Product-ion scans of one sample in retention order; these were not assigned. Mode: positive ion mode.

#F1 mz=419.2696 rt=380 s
105.0702: 0.038
147.0782: 0.036
155.0707: 0.039
159.1131: 0.050
171.0627: 0.048
199.0936: 0.041
220.9781: 0.047
233.1876: 0.038
244.0594: 0.040
293.1359: 0.081
294.0669: 0.041
295.0710: 0.035
303.1447: 0.037
305.1123: 0.047
333.1789: 0.060
348.8580: 0.041
367.2715: 0.050
379.1657: 0.034
382.3124: 0.043
398.7373: 0.035
402.1978: 0.047
409.2402: 0.044
416.2381: 0.070
416.3721: 0.041
416.7435: 0.064
419.2750: 1.000

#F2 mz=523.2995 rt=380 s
129.0646: 0.068
131.0867: 0.063
189.0399: 0.065
242.1172: 0.068
257.9008: 0.066
284.1568: 0.075
288.9300: 0.055
291.2313: 0.060
306.6855: 0.055
316.1738: 0.058
371.1582: 0.060
379.1675: 0.058
381.1616: 0.058
385.1693: 0.123
386.1702: 0.058
409.1436: 0.054
419.1826: 0.054
431.1595: 0.063
438.1916: 0.104
441.1841: 0.072
450.7900: 0.068
454.1551: 0.072
455.1630: 0.066
457.2036: 0.065
457.7626: 0.092
475.1463: 0.066
482.0550: 0.054
482.1642: 0.061
486.2014: 0.074
490.7005: 0.066
500.3437: 0.075
501.1877: 0.068
516.8037: 0.066
520.3019: 0.066
520.5834: 0.057
523.3002: 1.000

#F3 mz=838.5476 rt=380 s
121.0588: 0.191
149.0978: 0.218
159.1010: 0.244
163.1068: 0.182
175.1120: 0.178
197.1386: 0.196
203.9324: 0.173
204.9824: 0.191
209.8255: 0.249
211.1333: 0.200
234.1884: 0.196
279.1642: 0.169
302.1373: 0.236
335.2634: 0.164
385.1714: 0.489
397.3042: 0.258
418.4333: 0.169
433.1907: 0.200
437.3131: 0.227
453.1802: 0.249
458.1331: 0.204
482.2211: 0.213
516.1705: 0.231
547.9299: 0.156
657.4304: 0.191
714.1415: 0.182
719.5279: 0.244
750.9128: 0.156
771.4792: 1.000
771.5504: 0.262
772.4748: 0.391
774.4772: 0.182
785.6538: 0.164
804.4276: 0.164
823.2803: 0.173
838.5503: 0.960

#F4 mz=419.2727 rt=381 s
104.9805: 0.036
142.0635: 0.028
155.0633: 0.030
164.0434: 0.037
169.0924: 0.029
171.0642: 0.035
172.0578: 0.034
226.9640: 0.042
233.0693: 0.031
234.0698: 0.034
243.1247: 0.034
280.8059: 0.041
281.0627: 0.032
285.1105: 0.040
293.1345: 0.031
296.1660: 0.031
321.1828: 0.037
333.1732: 0.029
341.2070: 0.034
347.1617: 0.034
356.2937: 0.027
371.2083: 0.030
379.1598: 0.058
385.1895: 0.044
415.1794: 0.029
416.2384: 0.034
419.2740: 1.000

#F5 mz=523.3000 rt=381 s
108.8777: 0.091
116.0583: 0.098
132.1004: 0.074
166.0887: 0.086
213.0722: 0.100
284.1705: 0.074
285.1609: 0.081
295.9914: 0.074
316.0962: 0.090
321.1828: 0.064
341.0355: 0.065
342.1486: 0.084
353.2016: 0.060
359.2295: 0.060
385.1790: 0.159
386.1717: 0.114
387.1592: 0.062
388.2889: 0.065
391.0976: 0.067
392.3146: 0.067
399.8748: 0.069
433.1898: 0.064
434.1938: 0.064
444.1647: 0.060
451.6653: 0.065
456.2145: 0.060
458.1248: 0.064
465.1495: 0.067
471.6689: 0.090
475.1336: 0.062
480.2352: 0.069
495.1497: 0.074
503.7549: 0.078
519.8394: 0.067
520.4884: 0.090
523.3046: 1.000

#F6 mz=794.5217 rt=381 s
101.1243: 0.091
133.0853: 0.092
135.0788: 0.075
147.0807: 0.089
165.0902: 0.115
169.0821: 0.085
212.9212: 0.085
219.2158: 0.101
233.1924: 0.131
277.2154: 0.227
291.2246: 0.078
305.9508: 0.096
309.1883: 0.105
309.2240: 0.076
315.1699: 0.076
335.2527: 0.071
375.2448: 0.075
387.1683: 0.092
425.3329: 0.075
509.1063: 0.108
516.9126: 0.075
526.3658: 0.098
574.3876: 0.075
654.3527: 0.080
673.2811: 0.075
721.2054: 0.073
725.1225: 0.128
727.4584: 0.554
728.4618: 0.160
729.4587: 0.080
734.3684: 0.076
750.5153: 0.073
768.9221: 0.091
792.0594: 0.080
792.9557: 0.094
794.5258: 1.000

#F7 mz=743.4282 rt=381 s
158.9631: 0.099
177.1192: 0.123
200.9540: 0.074
226.9460: 0.072
277.0906: 0.077
289.9289: 0.075
301.1352: 0.090
316.1492: 0.101
320.1102: 0.088
325.1894: 0.072
328.6939: 0.066
361.1972: 0.094
385.1809: 0.329
386.1822: 0.070
387.1683: 0.066
440.9162: 0.086
473.2270: 0.085
544.2334: 0.079
553.3141: 0.086
591.0848: 0.077
608.1683: 0.090
623.3571: 0.066
645.0706: 0.083
652.7502: 0.070
684.4333: 0.079
697.4103: 0.068
699.3959: 0.182
699.6350: 0.070
700.3879: 0.074
739.4507: 0.096
740.4594: 0.055
741.3570: 0.083
741.4385: 0.298
743.4318: 1.000

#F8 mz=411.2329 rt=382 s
91.0565: 0.063
131.0823: 0.068
135.0487: 0.054
147.0807: 0.069
175.0805: 0.059
182.0900: 0.065
202.0670: 0.059
211.0958: 0.068
233.1239: 0.052
259.0847: 0.068
272.1602: 0.073
286.0555: 0.056
301.1399: 0.067
330.1494: 0.064
340.9019: 0.050
341.0894: 0.065
342.6825: 0.050
345.1218: 0.048
347.1951: 0.059
355.1753: 0.050
364.1531: 0.054
367.0181: 0.068
371.1613: 0.098
372.1605: 0.056
373.1444: 0.069
375.7312: 0.093
379.1476: 0.052
380.2494: 0.054
397.3027: 0.051
408.2281: 0.123
408.7284: 0.124
408.7737: 0.081
409.2176: 0.050
409.2566: 0.067
409.4096: 0.051
411.2336: 1.000

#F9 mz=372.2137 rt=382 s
111.0394: 0.101
122.0615: 0.096
127.0112: 0.118
171.0674: 0.077
174.1077: 0.105
175.0753: 0.116
207.0532: 0.096
227.1949: 0.088
233.2242: 0.090
262.0689: 0.088
263.9406: 0.110
277.1068: 0.094
283.2755: 0.083
303.1158: 0.186
321.1257: 0.086
341.3761: 0.094
361.1859: 0.101
365.1487: 0.053
370.0284: 0.121
370.1049: 0.077
370.3002: 0.099
370.6717: 0.096
372.2176: 1.000

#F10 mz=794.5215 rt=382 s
121.0633: 0.081
133.0881: 0.079
135.0800: 0.085
159.1138: 0.089
164.1430: 0.078
165.0954: 0.098
209.1169: 0.079
220.1273: 0.083
221.1412: 0.085
233.1860: 0.272
234.1949: 0.095
264.1511: 0.095
277.2151: 0.132
288.9203: 0.098
291.2419: 0.087
296.9888: 0.106
366.9308: 0.102
385.1750: 0.134
506.8374: 0.093
584.1248: 0.081
590.7032: 0.095
667.3980: 0.087
705.0941: 0.076
718.3606: 0.076
727.4579: 0.527
728.4561: 0.123
729.5078: 0.106
744.4119: 0.076
745.4438: 0.125
747.3303: 0.085
750.4615: 0.076
759.4996: 0.121
769.3589: 0.085
791.4366: 0.079
792.4803: 0.125
794.5257: 1.000

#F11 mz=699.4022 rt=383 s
189.1579: 0.051
226.9563: 0.076
277.0976: 0.047
303.1452: 0.060
321.1118: 0.051
335.1292: 0.050
357.1472: 0.069
364.1421: 0.052
364.1953: 0.095
376.0089: 0.057
387.1843: 0.060
404.1764: 0.050
419.1833: 0.057
424.1932: 0.064
430.9098: 0.050
444.9077: 0.056
519.0417: 0.060
523.2665: 0.046
530.0434: 0.067
569.1114: 0.047
588.7316: 0.065
589.2484: 0.052
589.9200: 0.065
617.0986: 0.051
639.4080: 0.084
643.1521: 0.047
655.1069: 0.059
655.3661: 0.057
656.3719: 0.134
657.3550: 0.055
661.7705: 0.051
677.3152: 0.047
695.4392: 0.050
696.4288: 0.047
697.4204: 0.429
699.4058: 1.000

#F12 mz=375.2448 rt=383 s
95.0453: 0.090
126.0689: 0.065
165.0289: 0.099
189.0457: 0.075
209.0282: 0.088
227.1741: 0.069
233.0756: 0.078
246.9720: 0.073
251.0857: 0.084
259.1074: 0.071
265.1903: 0.080
281.0797: 0.065
281.1497: 0.073
284.0668: 0.090
306.8986: 0.101
321.0939: 0.075
321.1721: 0.065
366.1537: 0.069
372.2141: 0.193
372.7213: 0.200
373.1543: 0.129
373.7164: 0.088
375.2503: 1.000

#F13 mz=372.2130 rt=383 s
44.9168: 0.180
127.1414: 0.114
138.0672: 0.164
157.0818: 0.133
170.0151: 0.114
174.0763: 0.195
186.9231: 0.108
191.1446: 0.142
207.0592: 0.136
219.0775: 0.146
227.1270: 0.127
233.0725: 0.238
233.8722: 0.183
263.2011: 0.111
277.0938: 0.118
302.1461: 0.114
306.9718: 0.108
310.9593: 0.127
312.9169: 0.111
314.2136: 0.108
324.3434: 0.136
328.1786: 0.130
331.0833: 0.136
348.6579: 0.152
352.1183: 0.121
355.2281: 0.142
359.1658: 0.152
361.1749: 0.121
364.7461: 0.124
365.9214: 0.207
370.0555: 0.136
370.1250: 0.105
372.2185: 1.000

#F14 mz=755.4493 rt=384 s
261.1039: 0.011
287.1442: 0.009
320.2497: 0.010
321.2440: 0.008
417.2426: 0.009
432.2728: 0.008
438.8220: 0.009
485.2904: 0.011
490.3051: 0.010
492.5239: 0.011
533.3614: 0.008
538.1655: 0.009
595.3947: 0.009
600.8405: 0.010
613.7571: 0.009
639.0463: 0.008
654.8631: 0.009
657.3658: 0.010
667.6814: 0.009
674.7858: 0.009
683.4311: 0.016
684.4387: 0.026
685.4423: 0.009
686.4358: 0.011
693.4025: 0.009
695.4371: 0.009
698.2686: 0.010
699.6890: 0.009
715.6277: 0.009
732.8392: 0.010
751.4140: 0.011
751.5109: 0.029
752.5248: 0.011
753.4365: 0.010
753.4860: 0.023
755.4543: 1.000

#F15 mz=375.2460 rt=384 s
121.1029: 0.034
133.1020: 0.049
142.0733: 0.034
152.0602: 0.053
155.0735: 0.044
163.0233: 0.041
171.0833: 0.041
175.1546: 0.044
177.0427: 0.033
195.0630: 0.040
195.0945: 0.035
200.0949: 0.036
207.9939: 0.035
233.0667: 0.032
245.1898: 0.034
248.9401: 0.048
257.8631: 0.037
264.2354: 0.034
265.1127: 0.060
281.1600: 0.040
302.8199: 0.046
313.1988: 0.033
321.1708: 0.044
333.2778: 0.034
339.2250: 0.028
350.8986: 0.034
353.2078: 0.036
357.1739: 0.052
361.8373: 0.038
371.2166: 0.035
372.2171: 0.036
372.7170: 0.062
373.1627: 0.028
373.2182: 0.120
375.2490: 1.000

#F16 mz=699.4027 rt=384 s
120.9890: 0.052
158.9717: 0.054
175.9561: 0.087
197.0553: 0.065
215.0601: 0.061
216.9153: 0.050
237.1093: 0.051
341.2076: 0.090
355.2247: 0.062
363.1975: 0.108
365.2026: 0.051
385.1784: 0.050
391.1889: 0.072
406.1515: 0.050
419.1816: 0.108
425.8099: 0.073
465.1590: 0.055
484.2564: 0.050
491.2132: 0.052
499.0905: 0.050
500.7902: 0.058
507.3218: 0.061
511.0848: 0.070
547.8289: 0.051
595.2441: 0.061
596.7502: 0.059
597.0807: 0.061
635.2239: 0.051
655.3717: 0.157
656.3742: 0.050
695.4321: 0.057
695.5001: 0.080
697.2540: 0.052
697.4288: 0.397
697.7639: 0.052
699.4078: 1.000

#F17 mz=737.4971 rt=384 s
62.8929: 0.085
158.9609: 0.081
163.1123: 0.087
174.1080: 0.079
192.9372: 0.114
195.1603: 0.075
209.1118: 0.087
218.0922: 0.071
219.1265: 0.140
226.9481: 0.077
253.1460: 0.081
263.1525: 0.087
289.1033: 0.089
328.2005: 0.114
330.8917: 0.081
330.9279: 0.098
353.2135: 0.077
354.2053: 0.069
371.1668: 0.077
385.1747: 0.106
485.3386: 0.075
511.2872: 0.104
533.1684: 0.083
537.1180: 0.089
541.3323: 0.085
610.7733: 0.100
671.8219: 0.071
675.2872: 0.071
688.9348: 0.083
703.8113: 0.108
712.8570: 0.073
727.2528: 0.071
733.3295: 0.163
735.3732: 0.110
735.4751: 0.124
737.5005: 1.000

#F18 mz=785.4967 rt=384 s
278.2115: 0.046
289.1811: 0.071
305.9096: 0.046
307.1604: 0.048
341.1488: 0.048
348.1530: 0.048
386.1790: 0.064
390.3038: 0.050
402.9096: 0.054
419.1878: 0.050
431.0078: 0.060
433.1918: 0.052
455.2383: 0.056
524.3145: 0.060
529.3890: 0.047
611.0634: 0.061
645.8453: 0.050
653.2498: 0.060
667.3884: 0.047
671.3268: 0.048
686.4039: 0.052
696.2875: 0.082
706.5591: 0.059
719.1028: 0.047
741.3590: 0.099
742.3346: 0.054
743.4078: 0.068
758.0861: 0.051
760.4384: 0.050
761.3880: 0.048
761.4924: 0.058
763.7344: 0.056
781.5237: 0.091
781.5755: 0.064
782.5312: 0.078
785.4982: 1.000

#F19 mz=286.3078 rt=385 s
99.9752: 0.054
112.0316: 0.052
124.0063: 0.057
145.0177: 0.138
150.1351: 0.057
156.1360: 0.057
167.9897: 0.052
173.9662: 0.057
176.0750: 0.071
182.8188: 0.065
189.0536: 0.062
202.1777: 0.058
220.9461: 0.111
233.0788: 0.052
234.9601: 0.057
235.0730: 0.067
243.2245: 0.079
262.1435: 0.065
270.2241: 0.061
283.9966: 0.055
284.1635: 0.555
284.2903: 0.088
284.3314: 1.000
286.3107: 0.360

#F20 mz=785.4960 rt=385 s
153.8765: 0.041
209.0572: 0.068
263.0174: 0.071
264.9573: 0.052
305.9167: 0.064
328.2511: 0.055
332.2216: 0.045
348.1606: 0.041
350.2132: 0.046
385.1743: 0.068
386.1732: 0.039
502.3591: 0.041
510.4509: 0.053
514.7941: 0.067
563.9211: 0.050
594.5649: 0.059
644.8851: 0.043
647.3130: 0.048
668.7053: 0.058
699.3788: 0.045
721.3965: 0.034
729.5678: 0.065
731.3803: 0.049
740.1299: 0.046
741.3718: 0.046
743.4362: 0.042
745.3633: 0.071
751.3186: 0.043
759.3539: 0.038
769.9119: 0.042
781.5212: 0.084
782.5347: 0.046
782.9255: 0.042
783.3420: 0.035
783.4848: 0.071
785.5036: 1.000

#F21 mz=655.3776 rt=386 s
214.9212: 0.054
226.9583: 0.048
233.0698: 0.058
250.8433: 0.048
251.0923: 0.059
277.0930: 0.102
303.1005: 0.060
321.1158: 0.051
332.9547: 0.052
350.2095: 0.051
371.1670: 0.052
375.2528: 0.059
385.1778: 0.109
419.2613: 0.052
429.5096: 0.065
435.1573: 0.054
440.1654: 0.062
461.2746: 0.059
467.2817: 0.055
520.1537: 0.052
521.1299: 0.055
542.9727: 0.060
571.2979: 0.056
588.1435: 0.066
607.3848: 0.052
609.4120: 0.047
611.3399: 0.044
612.3475: 0.074
628.0226: 0.055
632.7640: 0.063
635.3896: 0.055
645.0013: 0.058
651.3986: 0.044
652.4094: 0.153
653.3916: 0.539
655.3840: 1.000

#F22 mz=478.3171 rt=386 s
139.0911: 0.044
143.0832: 0.044
199.1110: 0.045
199.9768: 0.062
284.1779: 0.062
285.9922: 0.044
286.1403: 0.043
291.1778: 0.051
309.1656: 0.046
320.0931: 0.050
329.2000: 0.073
351.1523: 0.044
389.4435: 0.047
397.1716: 0.145
405.1777: 0.064
407.2472: 0.051
413.1272: 0.044
415.1768: 0.072
432.1406: 0.052
433.1984: 0.106
434.0539: 0.045
434.2578: 0.211
434.3026: 0.048
435.2653: 0.081
436.2633: 0.052
446.7697: 0.058
449.2810: 0.091
450.2789: 0.051
451.1995: 0.080
454.2201: 0.061
458.1898: 0.047
475.1781: 0.054
475.8005: 0.047
475.8420: 0.044
476.8105: 0.058
478.3215: 1.000

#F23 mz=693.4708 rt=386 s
164.1458: 0.036
220.9433: 0.033
257.1352: 0.034
292.2586: 0.037
301.2050: 0.033
303.2738: 0.033
342.3887: 0.038
379.8314: 0.033
385.1805: 0.040
401.1780: 0.034
409.2414: 0.040
419.1920: 0.030
457.1638: 0.032
463.1999: 0.034
463.7953: 0.041
487.8980: 0.036
491.1516: 0.036
499.2819: 0.038
511.1840: 0.034
512.1337: 0.046
515.9415: 0.030
528.4281: 0.037
552.8708: 0.030
556.0759: 0.034
563.2833: 0.033
623.3586: 0.031
625.0490: 0.037
628.0475: 0.039
631.1432: 0.035
634.8380: 0.040
656.8814: 0.036
657.3602: 0.031
681.3824: 0.033
682.8428: 0.038
689.5724: 0.031
693.4744: 1.000

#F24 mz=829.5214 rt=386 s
182.0985: 0.058
186.0921: 0.039
216.9213: 0.042
261.1168: 0.068
319.2179: 0.055
323.1587: 0.045
352.9108: 0.042
358.1035: 0.049
375.6891: 0.043
385.1772: 0.105
386.1753: 0.047
418.1700: 0.061
527.3491: 0.043
533.2605: 0.042
543.2556: 0.051
588.1965: 0.046
620.8174: 0.043
628.8456: 0.050
629.2949: 0.042
652.4823: 0.052
679.2958: 0.053
682.1774: 0.047
689.0604: 0.044
710.3571: 0.042
723.1001: 0.058
748.3870: 0.039
759.7968: 0.039
765.3689: 0.065
797.4692: 0.039
800.9458: 0.045
825.9570: 0.044
827.3988: 0.042
827.8625: 0.049
829.5291: 1.000

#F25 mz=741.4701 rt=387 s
108.0551: 0.019
142.1562: 0.016
182.1601: 0.021
226.9526: 0.016
228.1320: 0.023
243.9387: 0.015
252.0832: 0.018
257.1477: 0.020
303.2007: 0.019
334.1501: 0.015
349.1970: 0.021
364.8260: 0.017
378.2426: 0.019
385.1841: 0.041
390.2957: 0.017
414.0819: 0.021
437.1517: 0.016
485.3647: 0.016
486.3559: 0.020
509.8301: 0.017
513.2010: 0.016
525.6318: 0.017
527.1201: 0.017
542.8052: 0.016
603.3206: 0.018
667.0847: 0.021
673.7829: 0.018
675.2300: 0.016
676.2490: 0.016
679.2900: 0.023
699.3917: 0.026
737.5128: 0.031
738.5029: 0.036
738.5561: 0.019
739.4705: 0.027
741.4770: 1.000

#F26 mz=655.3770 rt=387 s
140.0572: 0.046
151.1119: 0.048
157.0597: 0.053
170.0852: 0.035
201.0587: 0.040
240.9394: 0.053
244.9280: 0.045
261.1648: 0.047
270.1454: 0.044
288.9238: 0.040
328.2147: 0.037
347.2734: 0.039
357.2113: 0.040
365.8530: 0.047
378.1033: 0.038
385.1826: 0.073
386.1749: 0.037
405.1613: 0.036
413.2118: 0.040
465.2531: 0.037
516.6283: 0.049
519.0283: 0.036
520.4028: 0.045
521.1658: 0.055
534.5474: 0.038
544.3646: 0.046
583.6922: 0.045
610.2812: 0.050
611.3378: 0.105
612.3378: 0.082
622.7272: 0.037
634.1457: 0.039
651.4044: 0.037
652.4153: 0.036
653.3924: 0.493
655.3840: 1.000

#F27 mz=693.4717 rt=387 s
133.0930: 0.056
161.0986: 0.064
165.0917: 0.056
256.1339: 0.049
293.1775: 0.062
313.1704: 0.051
364.2030: 0.048
371.2049: 0.056
385.1768: 0.042
386.1742: 0.062
386.1829: 0.051
388.7444: 0.064
409.1887: 0.052
419.1795: 0.052
449.1699: 0.055
460.7059: 0.075
471.1391: 0.051
486.8651: 0.052
500.2557: 0.058
531.5565: 0.054
533.9955: 0.049
578.3392: 0.061
580.2167: 0.052
601.4305: 0.056
613.7666: 0.054
615.7451: 0.056
620.8614: 0.078
647.3934: 0.083
690.8108: 0.055
691.2606: 0.051
691.4072: 0.054
693.4742: 1.000

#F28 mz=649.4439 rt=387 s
141.0953: 0.056
175.9904: 0.041
226.9613: 0.040
261.2227: 0.039
280.1298: 0.038
297.2599: 0.043
304.1370: 0.042
328.3950: 0.040
345.1407: 0.038
350.1905: 0.047
376.2482: 0.045
385.1823: 0.141
397.1582: 0.038
397.2653: 0.046
447.2194: 0.045
452.8593: 0.041
453.1769: 0.045
540.5961: 0.039
565.1356: 0.050
578.1861: 0.059
580.1352: 0.040
583.1257: 0.028
584.3655: 0.043
590.9646: 0.036
596.1763: 0.044
599.8113: 0.038
607.5363: 0.044
632.7484: 0.039
635.2185: 0.039
645.2888: 0.052
646.1072: 0.031
646.3862: 0.044
647.2313: 0.036
647.3478: 0.036
649.4492: 1.000

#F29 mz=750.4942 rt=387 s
131.0688: 0.194
133.0847: 0.228
157.1420: 0.209
178.1166: 0.238
193.1229: 0.257
221.1368: 0.223
226.9480: 0.243
235.1918: 0.223
247.2045: 0.427
304.9218: 0.214
309.1828: 0.223
335.1949: 0.214
361.9469: 0.214
385.1888: 0.534
386.1779: 0.219
419.2772: 0.204
420.8837: 0.214
425.9205: 0.214
470.1678: 0.219
476.8925: 0.257
561.8196: 0.199
563.8354: 0.228
621.8237: 0.209
656.4167: 0.209
657.2787: 0.204
683.4353: 0.767
684.4340: 0.480
694.2985: 0.223
707.8076: 0.199
716.4367: 0.199
717.7796: 0.243
733.4745: 0.199
735.9719: 0.267
747.3871: 0.243
748.3594: 0.427
750.5012: 1.000

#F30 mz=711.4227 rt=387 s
90.9864: 0.019
133.0904: 0.021
150.0741: 0.018
184.0666: 0.016
242.9203: 0.017
301.1218: 0.016
301.2669: 0.017
345.1375: 0.019
346.2655: 0.019
353.1946: 0.017
371.1638: 0.043
382.8698: 0.028
386.1788: 0.018
398.1860: 0.018
419.2935: 0.019
460.8084: 0.024
464.9184: 0.017
467.2253: 0.018
505.2574: 0.020
508.2632: 0.019
566.1105: 0.017
576.0062: 0.019
578.9088: 0.019
597.2993: 0.021
639.4087: 0.048
639.9064: 0.021
641.0748: 0.018
641.4144: 0.022
642.9353: 0.019
665.0458: 0.018
670.3060: 0.020
707.4974: 0.037
708.4166: 0.020
708.4888: 0.031
709.0571: 0.019
711.4283: 1.000

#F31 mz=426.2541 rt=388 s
99.0421: 0.081
133.0813: 0.079
177.1114: 0.103
182.0554: 0.123
220.9342: 0.105
265.1580: 0.131
283.2893: 0.088
285.1680: 0.101
288.9204: 0.184
308.1479: 0.103
310.6682: 0.081
324.3227: 0.090
358.2350: 0.083
365.1374: 0.070
371.8148: 0.081
374.1668: 0.105
375.0873: 0.077
381.3333: 0.090
382.1926: 0.101
385.1766: 1.000
386.1809: 0.186
387.1717: 0.053
394.0433: 0.118
403.1856: 0.081
404.2022: 0.077
404.8529: 0.094
424.2548: 0.109
424.2876: 0.123
426.2569: 0.860

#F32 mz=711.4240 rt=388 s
159.0811: 0.007
168.9089: 0.005
169.0434: 0.005
187.0672: 0.006
197.0802: 0.006
204.0918: 0.006
243.1125: 0.005
257.1028: 0.006
287.1404: 0.005
301.1202: 0.009
327.1878: 0.006
335.1821: 0.005
354.6506: 0.005
369.2175: 0.005
371.1605: 0.008
380.8902: 0.005
385.1770: 0.017
401.7356: 0.006
461.2275: 0.005
535.5689: 0.005
542.7492: 0.009
580.1204: 0.006
623.2141: 0.006
639.4073: 0.013
640.4097: 0.008
647.8841: 0.006
653.3608: 0.006
654.5414: 0.006
694.5811: 0.005
707.4651: 0.012
707.5816: 0.006
708.4771: 0.014
709.1175: 0.006
709.2381: 0.007
709.4387: 0.007
711.4282: 1.000

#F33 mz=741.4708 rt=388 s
135.0812: 0.019
171.0623: 0.018
200.9513: 0.017
201.0726: 0.017
214.1252: 0.024
240.9207: 0.017
243.1218: 0.016
271.1469: 0.018
309.2001: 0.021
319.1783: 0.017
323.2190: 0.018
365.1945: 0.019
385.1667: 0.029
386.1863: 0.016
399.1909: 0.020
401.1495: 0.017
413.1670: 0.019
441.3930: 0.016
518.2167: 0.018
546.0551: 0.018
578.2000: 0.022
607.1141: 0.018
658.7943: 0.017
661.5501: 0.022
680.7736: 0.018
699.3973: 0.028
700.8203: 0.016
711.0614: 0.018
714.3126: 0.018
716.3137: 0.018
737.5068: 0.027
738.5159: 0.024
738.8137: 0.021
739.4633: 0.030
739.5212: 0.024
741.4731: 1.000

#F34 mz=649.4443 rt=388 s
117.0552: 0.035
132.9870: 0.032
133.1110: 0.030
154.0961: 0.030
155.1031: 0.032
177.1193: 0.045
202.0445: 0.031
229.1308: 0.030
261.1453: 0.027
288.9236: 0.029
301.1458: 0.027
369.1104: 0.027
373.1779: 0.030
385.1820: 0.045
404.1922: 0.035
419.1913: 0.028
424.7260: 0.027
439.1758: 0.028
474.2971: 0.035
537.3336: 0.036
542.8605: 0.026
549.1097: 0.028
574.4023: 0.030
577.1144: 0.028
578.0565: 0.031
581.1369: 0.032
583.1246: 0.034
584.1486: 0.037
604.2540: 0.030
608.2374: 0.037
623.2631: 0.030
626.1180: 0.032
631.6522: 0.038
632.4476: 0.032
646.4970: 0.032
649.4469: 1.000

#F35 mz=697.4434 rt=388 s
145.0271: 0.026
172.0631: 0.020
195.0878: 0.025
220.9358: 0.026
229.1067: 0.025
230.9356: 0.024
243.1001: 0.019
266.1210: 0.022
283.2690: 0.021
291.1331: 0.020
315.1878: 0.021
335.1867: 0.021
349.2079: 0.022
359.2071: 0.022
384.2218: 0.024
385.1830: 0.023
404.2402: 0.027
424.8900: 0.027
478.3491: 0.026
481.4354: 0.022
579.1431: 0.020
589.0839: 0.024
613.0072: 0.023
639.4279: 0.024
641.3212: 0.020
652.8625: 0.022
656.8395: 0.023
661.4324: 0.025
671.5064: 0.022
675.4105: 0.021
677.4703: 0.024
691.7363: 0.020
693.4642: 0.029
694.4785: 0.050
695.4311: 0.054
697.4482: 1.000

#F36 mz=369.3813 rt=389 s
107.0870: 0.058
112.9326: 0.048
147.0784: 0.072
148.8964: 0.069
154.0862: 0.052
171.0180: 0.061
176.1117: 0.063
196.0813: 0.067
251.0982: 0.066
251.8966: 0.077
258.2784: 0.059
287.0865: 0.048
289.1435: 0.061
291.1535: 0.050
305.1057: 0.063
309.3330: 0.056
316.0291: 0.062
322.2359: 0.055
324.3261: 0.598
325.3279: 0.161
332.1486: 0.063
333.2774: 0.052
345.2033: 0.095
350.1568: 0.063
357.0757: 0.048
362.1473: 0.048
369.3808: 1.000

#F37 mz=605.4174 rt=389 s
46.9586: 0.029
141.1141: 0.038
155.0684: 0.042
159.1288: 0.032
165.0876: 0.029
185.1398: 0.051
200.0750: 0.036
205.0795: 0.030
226.9501: 0.041
277.2096: 0.036
385.1779: 0.025
386.4758: 0.030
392.4764: 0.030
395.7989: 0.030
400.6753: 0.032
400.9263: 0.029
433.2036: 0.036
484.4047: 0.036
493.3848: 0.030
500.7806: 0.031
542.2116: 0.034
569.1824: 0.033
585.4672: 0.030
591.2012: 0.029
602.2453: 0.029
603.2370: 0.029
603.3660: 0.035
605.4226: 1.000

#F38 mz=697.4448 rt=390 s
127.0382: 0.012
155.0535: 0.010
226.9473: 0.018
244.1282: 0.011
277.0970: 0.010
289.9325: 0.010
295.1193: 0.011
349.2005: 0.012
365.3734: 0.013
385.1729: 0.011
389.2505: 0.010
398.1024: 0.011
437.1557: 0.010
451.1963: 0.011
461.1927: 0.010
532.8049: 0.010
542.4990: 0.014
548.3361: 0.010
558.4849: 0.010
564.1896: 0.010
564.5773: 0.010
576.6604: 0.010
597.3113: 0.011
638.3365: 0.012
646.3757: 0.010
650.2112: 0.011
651.3839: 0.010
655.3517: 0.019
667.6961: 0.011
676.4246: 0.011
691.0677: 0.013
693.4828: 0.026
694.4695: 0.025
695.4287: 0.033
695.8584: 0.010
697.4489: 1.000

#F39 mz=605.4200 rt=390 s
140.0453: 0.025
140.9912: 0.026
156.0811: 0.031
166.0889: 0.029
177.1087: 0.026
228.0958: 0.021
253.1489: 0.027
254.0647: 0.024
257.1252: 0.023
271.1503: 0.028
309.1896: 0.033
313.1562: 0.029
338.1522: 0.027
359.1732: 0.022
372.8705: 0.021
385.1782: 0.022
403.1648: 0.023
407.3430: 0.023
434.1154: 0.023
466.8380: 0.022
475.2771: 0.023
485.9081: 0.022
499.3523: 0.021
511.2372: 0.025
534.8693: 0.024
542.5778: 0.029
557.1501: 0.021
558.8235: 0.026
563.2589: 0.030
565.3482: 0.026
573.2297: 0.021
575.3757: 0.027
603.1158: 0.041
603.4229: 0.027
603.4606: 0.021
605.4240: 1.000

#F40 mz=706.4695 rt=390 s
129.9639: 0.092
131.0687: 0.109
133.0893: 0.088
135.0835: 0.105
147.0849: 0.109
148.0830: 0.092
211.1322: 0.101
221.1382: 0.115
226.9522: 0.088
234.1949: 0.088
247.2040: 0.141
277.2155: 0.088
286.1432: 0.092
287.1405: 0.092
291.2299: 0.184
301.1251: 0.105
301.1631: 0.092
316.1318: 0.094
351.2002: 0.092
371.1619: 0.092
379.2183: 0.094
439.1519: 0.088
441.2802: 0.120
448.4277: 0.094
465.0855: 0.088
486.3557: 0.101
583.3121: 0.099
600.4301: 0.092
639.4039: 0.251
652.5474: 0.099
689.4515: 0.147
689.5087: 0.191
690.4600: 0.094
704.4442: 0.113
704.4811: 0.090
706.4719: 1.000

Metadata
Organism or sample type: Cyanobacteria
Acquired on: maXis
Preparation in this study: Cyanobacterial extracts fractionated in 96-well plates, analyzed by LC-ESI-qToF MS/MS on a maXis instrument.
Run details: method: LC-ESI-qToF MS/MS, maXis
Dataset: Cyanobacteria
